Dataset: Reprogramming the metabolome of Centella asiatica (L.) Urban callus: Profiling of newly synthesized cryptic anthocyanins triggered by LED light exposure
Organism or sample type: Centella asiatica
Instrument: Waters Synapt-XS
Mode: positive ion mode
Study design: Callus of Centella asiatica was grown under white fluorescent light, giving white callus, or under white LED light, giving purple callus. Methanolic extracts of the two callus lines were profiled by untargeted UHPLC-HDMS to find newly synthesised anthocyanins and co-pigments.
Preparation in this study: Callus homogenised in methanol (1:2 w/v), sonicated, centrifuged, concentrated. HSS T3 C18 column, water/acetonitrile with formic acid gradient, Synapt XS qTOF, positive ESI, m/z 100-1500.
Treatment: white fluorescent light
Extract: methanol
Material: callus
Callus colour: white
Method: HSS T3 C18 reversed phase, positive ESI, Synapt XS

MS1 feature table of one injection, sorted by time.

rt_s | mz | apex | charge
559 | 460.226 | 3.4e2 | -
559 | 548.156 | 3.2e2 | -
559 | 191.009 | 2.0e2 | -
559 | 489.277 | 2.0e2 | -
560 | 736.236 | 1.9e2 | -
561 | 163.053 | 6.2e2 | -
561 | 187.142 | 4.3e2 | -
562 | 554.165 | 3.5e2 | 1
562 | 355.135 | 2.0e2 | -
562 | 693.296 | 6.4e2 | -
562 | 355.204 | 3.8e2 | 1
562 | 534.331 | 2.6e2 | -
562 | 533.240 | 2.3e2 | -
562 | 595.198 | 1.9e2 | -
563 | 804.258 | 2.1e2 | -
563 | 280.117 | 2.3e2 | -
563 | 533.250 | 3.4e2 | -
563 | 354.210 | 5.8e2 | -
563 | 204.082 | 2.4e2 | -
563 | 804.277 | 2.1e2 | 1
563 | 280.123 | 2.8e2 | -
563 | 231.070 | 2.1e2 | -
563 | 739.318 | 2.0e2 | 1
563 | 618.186 | 2.0e2 | -
563 | 327.150 | 2.0e2 | -
564 | 419.081 | 3.9e2 | -
564 | 739.285 | 2.1e2 | 1
564 | 354.207 | 4.7e2 | -
564 | 186.071 | 4.6e2 | -
564 | 357.127 | 3.2e2 | -
564 | 351.137 | 2.6e2 | -
564 | 535.349 | 2.1e2 | -
564 | 783.248 | 3.9e2 | -
564 | 643.224 | 3.7e2 | -
564 | 187.147 | 2.7e2 | -
564 | 442.172 | 3.6e2 | -
564 | 784.214 | 2.7e2 | -
565 | 534.342 | 6.3e2 | -
565 | 404.102 | 6.3e2 | 1
565 | 419.076 | 4.5e2 | -
